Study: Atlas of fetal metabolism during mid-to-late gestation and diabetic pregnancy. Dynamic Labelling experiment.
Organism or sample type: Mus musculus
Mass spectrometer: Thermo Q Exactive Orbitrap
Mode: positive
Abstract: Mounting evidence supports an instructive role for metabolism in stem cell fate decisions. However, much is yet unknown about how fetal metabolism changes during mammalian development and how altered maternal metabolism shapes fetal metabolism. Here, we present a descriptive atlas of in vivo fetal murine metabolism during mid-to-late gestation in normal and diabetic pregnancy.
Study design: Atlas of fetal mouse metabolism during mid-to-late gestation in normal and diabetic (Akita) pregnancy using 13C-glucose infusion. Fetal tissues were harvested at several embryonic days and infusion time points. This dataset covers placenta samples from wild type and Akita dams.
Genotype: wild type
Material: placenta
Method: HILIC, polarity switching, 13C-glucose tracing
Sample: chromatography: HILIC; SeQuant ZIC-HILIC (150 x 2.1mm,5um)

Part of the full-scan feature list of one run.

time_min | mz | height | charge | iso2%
11.54 | 351.936 | 6.5e3 | - | -
11.54 | 218.936 | 6.1e3 | - | -
11.54 | 296.051 | 5.2e3 | - | -
11.54 | 229.199 | 4.9e3 | - | -
11.54 | 199.144 | 4.8e3 | - | -
11.54 | 300.884 | 4.6e3 | - | -
11.54 | 375.936 | 4.5e3 | - | -
11.54 | 217.081 | 4.3e3 | - | -
11.54 | 274.993 | 3.6e3 | - | -
11.54 | 370.232 | 3.3e3 | - | -
11.59 | 396.915 | 1.5e4 | - | -
11.59 | 304.899 | 1.4e4 | - | -
11.59 | 272.019 | 1.3e4 | - | -
11.59 | 166.975 | 1.1e4 | - | -
11.59 | 209.068 | 1.0e4 | - | -
11.59 | 246.921 | 8.2e3 | - | -
11.59 | 391.959 | 7.9e3 | - | -
11.59 | 252.024 | 5.4e3 | - | -
11.59 | 256.263 | 4.2e3 | - | -
11.65 | 193.094 | 4.4e4 | 1 | -
11.65 | 405.008 | 4.3e4 | - | -
11.65 | 603.022 | 3.0e4 | - | -
11.65 | 598.066 | 1.8e4 | - | -
11.65 | 625.003 | 1.6e4 | - | -
11.65 | 405.198 | 1.3e4 | - | -
11.65 | 168.946 | 9.1e3 | - | -
11.65 | 234.917 | 8.6e3 | - | -
11.65 | 352.920 | 7.9e3 | - | -
11.65 | 266.914 | 5.8e3 | - | -
11.65 | 452.879 | 5.1e3 | - | -
11.65 | 140.070 | 4.5e3 | - | -
11.65 | 402.875 | 4.4e3 | - | -
11.71 | 459.616 | 3.0e4 | 2 | -
11.71 | 470.269 | 2.1e4 | - | -
11.71 | 413.212 | 1.9e4 | - | -
11.71 | 296.925 | 6.6e3 | - | -
11.71 | 316.187 | 4.2e3 | - | -
11.76 | 212.104 | 5.2e4 | - | -
11.76 | 260.171 | 4.3e4 | - | -
11.76 | 163.107 | 9.9e3 | - | -
11.76 | 229.154 | 7.3e3 | - | -
11.76 | 127.050 | 6.8e3 | - | -
11.76 | 231.134 | 4.5e3 | - | -
11.82 | 147.106 | 6.7e4 | - | -
11.82 | 499.079 | 3.8e4 | - | -
11.82 | 147.104 | 2.5e4 | - | -
11.82 | 123.594 | 2.4e4 | - | -
11.82 | 247.178 | 2.3e4 | - | -
11.82 | 204.134 | 2.2e4 | - | -
11.82 | 369.123 | 2.0e4 | - | -
11.82 | 710.219 | 1.9e4 | - | -
11.82 | 130.104 | 1.6e4 | - | -
11.82 | 521.060 | 1.5e4 | - | -
11.82 | 216.632 | 1.3e4 | - | -
11.82 | 363.115 | 1.2e4 | - | -
11.82 | 543.042 | 9.2e3 | - | -
11.82 | 275.207 | 8.0e3 | - | -
11.82 | 621.568 | 7.4e3 | - | -
11.82 | 706.080 | 6.3e3 | - | -
11.88 | 320.217 | 6.5e4 | 1 | -
11.88 | 487.212 | 6.2e4 | 1 | -
11.88 | 130.081 | 6.1e4 | - | -
11.88 | 509.194 | 2.5e4 | - | -
11.88 | 423.182 | 2.5e4 | - | -
11.88 | 289.053 | 2.3e4 | - | -
11.88 | 152.068 | 1.7e4 | - | -
11.88 | 130.079 | 1.7e4 | - | -
11.88 | 479.122 | 1.1e4 | - | -
11.88 | 531.176 | 1.0e4 | - | -
11.88 | 575.264 | 1.0e4 | - | -
11.88 | 170.092 | 1.0e4 | - | -
11.88 | 327.007 | 1.0e4 | - | -
11.88 | 369.055 | 9.3e3 | - | -
11.88 | 147.133 | 7.9e3 | - | -
11.88 | 230.124 | 7.8e3 | - | -
11.88 | 431.010 | 6.4e3 | - | -
11.88 | 326.237 | 6.4e3 | - | -
11.88 | 168.138 | 6.3e3 | - | -
11.88 | 215.102 | 6.2e3 | - | -
11.88 | 135.080 | 5.5e3 | - | -
11.88 | 156.110 | 5.1e3 | - | -
11.88 | 183.138 | 5.1e3 | - | -
11.88 | 200.128 | 4.5e3 | - | -
11.93 | 185.068 | 8.0e4 | - | -
11.93 | 527.251 | 6.9e4 | 1 | -
11.93 | 293.217 | 6.1e4 | - | -
11.93 | 101.108 | 5.8e4 | - | -
11.93 | 207.050 | 5.6e4 | - | -
11.93 | 112.076 | 5.5e4 | - | -
11.93 | 85.085 | 5.5e4 | - | -
11.93 | 315.199 | 3.6e4 | - | -
11.93 | 402.164 | 3.4e4 | - | -
11.93 | 311.035 | 2.7e4 | - | -
11.93 | 413.163 | 2.6e4 | - | -
11.93 | 337.181 | 2.2e4 | - | -
11.93 | 273.068 | 2.0e4 | - | -
11.93 | 399.156 | 2.0e4 | - | -
11.93 | 111.092 | 1.5e4 | - | -
11.93 | 375.137 | 1.4e4 | - | -
11.93 | 435.145 | 1.4e4 | - | -
